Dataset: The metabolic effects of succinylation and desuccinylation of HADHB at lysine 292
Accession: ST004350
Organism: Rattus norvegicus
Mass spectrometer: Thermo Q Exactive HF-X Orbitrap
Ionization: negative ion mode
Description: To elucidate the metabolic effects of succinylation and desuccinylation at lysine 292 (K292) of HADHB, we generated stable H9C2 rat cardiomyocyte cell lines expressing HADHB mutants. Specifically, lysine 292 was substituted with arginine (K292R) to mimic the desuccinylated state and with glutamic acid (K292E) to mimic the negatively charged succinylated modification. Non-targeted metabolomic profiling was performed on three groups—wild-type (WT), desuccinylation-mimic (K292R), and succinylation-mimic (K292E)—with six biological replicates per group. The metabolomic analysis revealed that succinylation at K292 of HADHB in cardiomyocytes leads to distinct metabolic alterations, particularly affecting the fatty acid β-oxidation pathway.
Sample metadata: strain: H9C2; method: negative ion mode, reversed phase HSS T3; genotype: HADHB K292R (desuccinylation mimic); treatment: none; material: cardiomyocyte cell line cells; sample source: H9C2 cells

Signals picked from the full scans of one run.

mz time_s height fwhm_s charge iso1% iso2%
431.0322 516 4.4e5 10 - - -
337.2746 517 1.2e6 11 - - -
431.1504 517 8.3e5 9 - - -
679.5079 517 8.0e5 24 1 58 -
425.3644 517 4.3e5 7 - - -
172.0619 518 5.8e6 5 - - -
90.0085 518 5.8e6 5 - - -
130.0400 518 5.3e6 6 - - -
186.0771 518 4.9e6 5 - - -
92.0242 518 4.3e6 5 - - -
118.0397 518 4.0e6 6 - - -
171.0666 518 3.9e6 7 - - -
213.0886 518 3.7e6 6 - - -
132.0555 518 3.5e6 7 - - -
121.0506 518 3.5e6 6 - - -
159.0663 518 3.0e6 6 - - -
108.0193 518 2.9e6 6 - - -
116.0241 518 2.6e6 5 - - -
383.1895 518 2.6e6 5 1 40 -
134.0348 518 2.5e6 7 - - -
135.0299 518 2.4e6 5 - - -
93.0082 518 2.4e6 8 - - -
198.0782 518 2.3e6 11 - - -
225.0882 518 2.3e6 7 - - -
184.0621 518 2.2e6 5 - - -
158.0459 518 2.2e6 6 - - -
284.2524 518 2.1e6 5 - - -
122.0349 518 2.0e6 6 - - -
237.0897 518 1.7e6 3 - - -
724.5279 518 1.6e6 9 - - -
104.0244 518 1.6e6 9 - - -
196.0618 518 1.6e6 7 - - -
174.0776 518 1.5e6 6 - - -
211.0728 518 1.4e6 8 - - -
94.0036 518 1.4e6 6 - - -
199.0723 518 1.4e6 6 - - -
169.0507 518 1.4e6 3 - - -
155.0351 518 1.3e6 6 - - -
200.0934 518 1.2e6 12 - - -
89.0135 518 1.2e6 7 - - -
210.0775 518 1.2e6 12 - - -
136.0505 518 1.2e6 8 - - -
188.0934 518 1.2e6 8 - - -
161.0825 518 1.1e6 11 - - -
149.0461 518 1.1e6 9 - - -
120.0192 518 1.1e6 8 - - -
446.3764 518 1.1e6 5 - - -
201.0883 518 1.1e6 6 - - -
160.0617 518 1.1e6 8 - - -
101.0230 518 1.0e6 25 - - -
239.1047 518 1.0e6 9 - - -
182.0457 518 1.0e6 7 - - -
183.0665 518 1.0e6 11 - - -
252.1006 518 9.9e5 8 - - -
475.3654 518 9.8e5 5 - - -
212.0940 518 9.6e5 12 - - -
188.0571 518 9.1e5 8 - - -
224.0933 518 8.6e5 7 - - -
227.1047 518 7.7e5 12 - - -
406.2442 518 7.5e5 11 - - -
170.0464 518 7.4e5 10 - - -
570.4674 518 6.5e5 8 - - -
162.0658 518 6.0e5 5 - - -
150.0661 518 5.6e5 10 - - -
174.0402 518 5.5e5 21 - - -
82.0400 518 4.6e5 11 - - -
123.0187 518 4.6e5 9 - - -
487.2888 518 4.3e5 5 - - -
343.2849 518 2.1e6 7 1 22 -
163.0614 518 1.8e6 14 - - -
375.0347 518 8.2e5 12 - - -
146.0351 518 7.2e5 9 - - -
200.0572 518 6.6e5 10 - - -
202.0730 518 6.2e5 7 - - -
266.1157 518 5.8e5 19 - - -
719.4890 518 5.6e5 14 - - -
189.0776 518 5.1e5 12 - - -
98.9480 518 5.1e5 9 - - -
214.0725 518 4.6e5 8 - - -
495.3510 519 1.2e6 5 - - -
284.5180 519 1.1e6 4 - - -
282.0172 519 1.0e6 5 - - -
384.2583 519 8.0e5 14 - - -
82.0288 519 6.7e5 13 - - -
379.2793 519 5.6e5 4 - - -
386.2919 519 5.1e5 12 - - -
409.2765 519 4.7e5 24 - - -
99.0189 519 4.7e5 8 - - -
368.2805 519 4.6e5 8 - - -
567.5895 519 4.4e5 5 - - -
179.0557 519 4.2e5 7 - - -
84.0081 520 4.3e6 5 - - -
91.0292 520 2.4e6 6 - - -
107.0243 520 2.1e6 6 - - -
377.2826 520 1.8e6 3 - - -
136.8908 520 1.7e6 19 - - -
625.5780 520 1.2e6 3 - - -
795.1495 520 1.1e6 5 1 80 -
148.0510 520 1.0e6 10 - - -
146.0712 520 8.0e5 12 - - -
